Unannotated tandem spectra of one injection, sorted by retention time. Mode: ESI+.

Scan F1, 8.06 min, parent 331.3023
- 100.0659/3291
- 125.1295/1558
- 132.0890/1407
- 162.9136/1809
- 217.2173/2236
- 257.2414/4346
- 258.2522/2815
- 260.0833/1407
- 284.8150/1407
- 311.2968/2739
- 313.3102/3066
- 329.1429/427
- 329.1891/1306
- 331.3062/10000

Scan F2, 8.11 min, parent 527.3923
- 208.9125/6633
- 211.1174/1868
- 233.0703/7196
- 241.9181/9719
- 271.1549/4486
- 293.3100/9247
- 352.8365/9719
- 380.3138/5700
- 395.3118/5514
- 397.7781/2616
- 413.8094/3832
- 434.7751/3737
- 479.0234/4110
- 482.7604/5137
- 495.5229/3271
- 497.2862/1401
- 524.3425/9719
- 524.8862/6073
- 525.3778/10000

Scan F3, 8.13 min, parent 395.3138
- 189.0083/511
- 228.2696/613
- 352.3864/572
- 379.3167/381
- 393.2065/1279
- 395.3106/10000

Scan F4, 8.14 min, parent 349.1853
- 173.0383/1268
- 313.2859/1211
- 320.9125/1254
- 347.2121/1809
- 347.3171/926
- 349.1819/10000

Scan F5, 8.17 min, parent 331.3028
- 123.1164/3523
- 145.1078/5908
- 212.1556/3184
- 284.8100/3921
- 287.6930/5796
- 290.2433/2500
- 313.2689/4207
- 313.2936/3694
- 314.2961/3467
- 329.2392/3638
- 331.3045/10000

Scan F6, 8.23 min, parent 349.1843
- 131.0858/4379
- 177.0937/719
- 184.8970/7059
- 197.9893/6470
- 251.1257/5881
- 260.0753/3138
- 302.8343/6277
- 305.0927/4445
- 331.2997/6799
- 341.6678/1438
- 347.1450/4510
- 347.1949/10000

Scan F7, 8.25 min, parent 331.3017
- 162.9025/1214
- 266.8803/1287
- 287.0671/592
- 293.8741/607
- 303.8456/1141
- 305.8224/853
- 314.2971/1272
- 329.1887/1589
- 331.3021/10000

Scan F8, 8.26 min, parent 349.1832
- 136.0891/737
- 163.1171/789
- 163.9142/519
- 268.8882/1152
- 313.3022/218
- 331.3035/1462
- 332.3118/778
- 347.2009/986
- 349.1844/10000

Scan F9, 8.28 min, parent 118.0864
- 118.0877/10000

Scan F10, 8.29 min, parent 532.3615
- 80.9473/2122
- 89.0587/1534
- 311.2848/1444
- 343.7680/1467
- 366.8990/1760
- 489.3485/1422
- 529.3462/1377
- 529.7922/2393
- 530.3710/2009
- 532.3548/10000

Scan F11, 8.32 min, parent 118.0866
- 90.5061/2417
- 118.0869/10000

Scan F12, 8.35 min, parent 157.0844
- 90.9762/1517
- 157.0857/10000

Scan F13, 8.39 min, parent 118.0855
- 108.5260/1326
- 118.0863/10000

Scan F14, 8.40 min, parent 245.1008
- 184.0734/1812
- 201.3766/331
- 215.0851/1185
- 245.1008/10000

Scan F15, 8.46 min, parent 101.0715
- 101.0722/10000
- 101.1301/1727

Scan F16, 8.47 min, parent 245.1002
- 124.0909/2698
- 175.9525/1497
- 245.0983/10000

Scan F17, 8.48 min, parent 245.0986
- 164.1034/2769
- 186.1036/2515
- 220.9025/1808
- 225.9620/1724
- 226.9197/537
- 245.0983/10000

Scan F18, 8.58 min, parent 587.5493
- 158.0174/543
- 248.8647/588
- 256.0561/309
- 315.2945/618
- 420.8095/399
- 424.8104/543
- 479.7772/354
- 489.3705/226
- 498.7910/739
- 504.7457/776
- 511.8810/362
- 519.4051/362
- 522.7874/460
- 523.7123/452
- 543.9967/512
- 584.4484/610
- 585.5610/844
- 587.5408/10000

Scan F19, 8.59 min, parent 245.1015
- 245.1014/10000
- 245.2117/1279

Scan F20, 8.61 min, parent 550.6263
- 89.0586/1453
- 117.0943/1830
- 134.0865/1113
- 217.0877/981
- 281.2992/1339
- 308.1525/981
- 325.8120/1321
- 342.9244/1283
- 385.7410/1490
- 403.2024/925
- 414.9985/963
- 438.8274/1377
- 458.8238/1584
- 460.8114/1113
- 471.9793/1718
- 476.9712/1547
- 484.7433/641
- 506.8366/1434
- 511.4140/1906
- 528.1140/2605
- 536.9904/1812
- 537.4954/3037
- 546.9792/755
- 548.9160/2075
- 550.6229/10000

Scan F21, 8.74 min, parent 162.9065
- 137.0709/559
- 162.9045/10000

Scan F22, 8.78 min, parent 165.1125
- 124.0873/4819
- 125.0788/1812
- 138.0804/1522
- 148.0867/1268
- 165.1111/10000

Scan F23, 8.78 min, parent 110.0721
- 83.3089/414
- 110.0708/10000

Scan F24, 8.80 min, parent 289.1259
- 121.0979/2666
- 136.0860/1710
- 184.8879/2174
- 216.1339/1826
- 242.9263/1884
- 287.1467/1884
- 289.1259/10000

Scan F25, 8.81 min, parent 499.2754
- 80.9490/638
- 278.8369/976
- 283.8231/831
- 284.8114/3469
- 285.8613/892
- 298.8121/735
- 300.1957/1361
- 302.0992/916
- 323.8727/458
- 326.8309/410
- 329.1581/530
- 362.9256/663
- 390.8519/385
- 390.8757/518
- 410.7353/566
- 420.8044/795
- 433.0591/674
- 436.2514/674
- 439.2647/638
- 463.7641/590
- 497.2783/1470
- 497.3690/711
- 499.2763/10000

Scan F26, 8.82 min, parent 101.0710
- 101.0709/10000
- 101.1054/500

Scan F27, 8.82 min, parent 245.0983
- 124.0838/3401
- 245.0982/10000

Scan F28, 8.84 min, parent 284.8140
- 116.9750/1576
- 214.0936/1986
- 240.9200/10000
- 255.7495/891
- 259.9972/377
- 283.1580/3459
- 283.1994/2705
- 283.2831/788

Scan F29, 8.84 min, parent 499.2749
- 138.9071/2406
- 168.0432/2727
- 171.0632/1792
- 184.8927/1498
- 211.1615/3877
- 239.2292/2593
- 251.1741/2059
- 278.8983/1525
- 282.8281/2006
- 284.8089/3208
- 302.8266/1364
- 303.8009/2166
- 322.8710/3049
- 329.0069/1871
- 338.8651/1525
- 362.8743/2406
- 404.8233/1444
- 420.8267/3315
- 449.4994/454
- 460.8028/1069
- 461.0931/722
- 461.8202/535
- 499.2808/10000

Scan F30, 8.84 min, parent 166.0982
- 124.0893/4619
- 125.1035/2224
- 147.9343/1526
- 166.0954/10000

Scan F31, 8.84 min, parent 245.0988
- 165.1020/1696
- 245.0997/10000

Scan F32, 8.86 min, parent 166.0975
- 124.0876/4885
- 166.0958/10000

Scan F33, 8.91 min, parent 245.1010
- 90.9738/2019
- 123.9341/1805
- 124.0889/1146
- 245.1006/10000

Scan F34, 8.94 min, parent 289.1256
- 184.8844/1036
- 192.1275/1401
- 203.1607/307
- 271.1673/1996
- 289.1252/10000

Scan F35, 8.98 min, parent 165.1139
- 80.9514/8626
- 95.0864/10000
- 147.9388/7892
- 148.1150/6698

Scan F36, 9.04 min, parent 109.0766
- 108.0778/1486
- 108.5184/1192
- 109.0766/10000

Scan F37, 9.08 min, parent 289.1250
- 184.8874/1255
- 216.9831/1242
- 231.8856/1179
- 242.8739/330
- 283.8946/837
- 287.1523/1293
- 289.1215/10000

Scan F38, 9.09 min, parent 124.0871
- 123.0904/1389
- 124.0371/796
- 124.0871/10000

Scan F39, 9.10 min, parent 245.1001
- 107.9676/2266
- 158.9673/1423
- 184.8974/1344
- 228.1249/975
- 245.0994/10000

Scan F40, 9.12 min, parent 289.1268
- 222.9755/2883
- 223.9152/1868
- 248.0252/2057
- 271.1706/1986
- 273.2146/1489
- 289.1256/10000

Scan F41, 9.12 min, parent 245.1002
- 107.9646/10000

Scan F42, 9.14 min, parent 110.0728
- 99.0051/2393
- 99.5120/3098
- 108.5204/4666
- 110.0740/10000

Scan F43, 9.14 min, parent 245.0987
- 124.0930/1202
- 158.9692/2791
- 227.1082/1545
- 245.1022/10000

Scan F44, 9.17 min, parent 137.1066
- 110.0760/1501
- 137.1069/10000

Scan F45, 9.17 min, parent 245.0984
- 108.9450/1544
- 124.1000/1732
- 177.0536/1578
- 200.8787/1098
- 245.1005/10000

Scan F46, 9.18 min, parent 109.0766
- 99.5115/2571
- 109.0764/10000

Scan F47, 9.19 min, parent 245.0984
- 245.1003/10000
- 245.1336/2749
- 245.1593/3293

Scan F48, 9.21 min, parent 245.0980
- 124.0898/1578
- 149.1739/323
- 197.9879/888
- 245.1016/10000

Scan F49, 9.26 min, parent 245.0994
- 124.0815/714
- 176.0644/847
- 188.1314/823
- 191.0849/690
- 209.1530/666
- 245.1008/10000

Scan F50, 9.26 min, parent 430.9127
- 82.9429/5327
- 158.9678/7539
- 161.0644/4121
- 201.9830/4221
- 226.9505/10000
- 227.9563/3567
- 287.0854/3618
- 291.7724/4875
- 294.9389/4824
- 322.8860/3367
- 340.7929/553
- 340.8813/6484
- 365.0536/3115
- 368.8729/3115
- 386.8831/3918
- 412.3910/3418
- 429.2509/2664
- 429.3037/3618

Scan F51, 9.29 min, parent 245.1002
- 90.9736/1593
- 107.9658/536
- 158.9685/1373
- 186.1107/1223
- 226.9469/783
- 243.0827/906
- 245.1014/10000

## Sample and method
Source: Homo sapiens
Instrument: maXis
Study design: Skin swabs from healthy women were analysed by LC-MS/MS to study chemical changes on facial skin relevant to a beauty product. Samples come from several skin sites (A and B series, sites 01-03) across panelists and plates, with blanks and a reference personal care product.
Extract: ethanol-water 1:1
Material: facial skin swab
Method: C18 reverse phase, ESI positive, maXis
Clinical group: healthy
Title: Shiseido skin samples
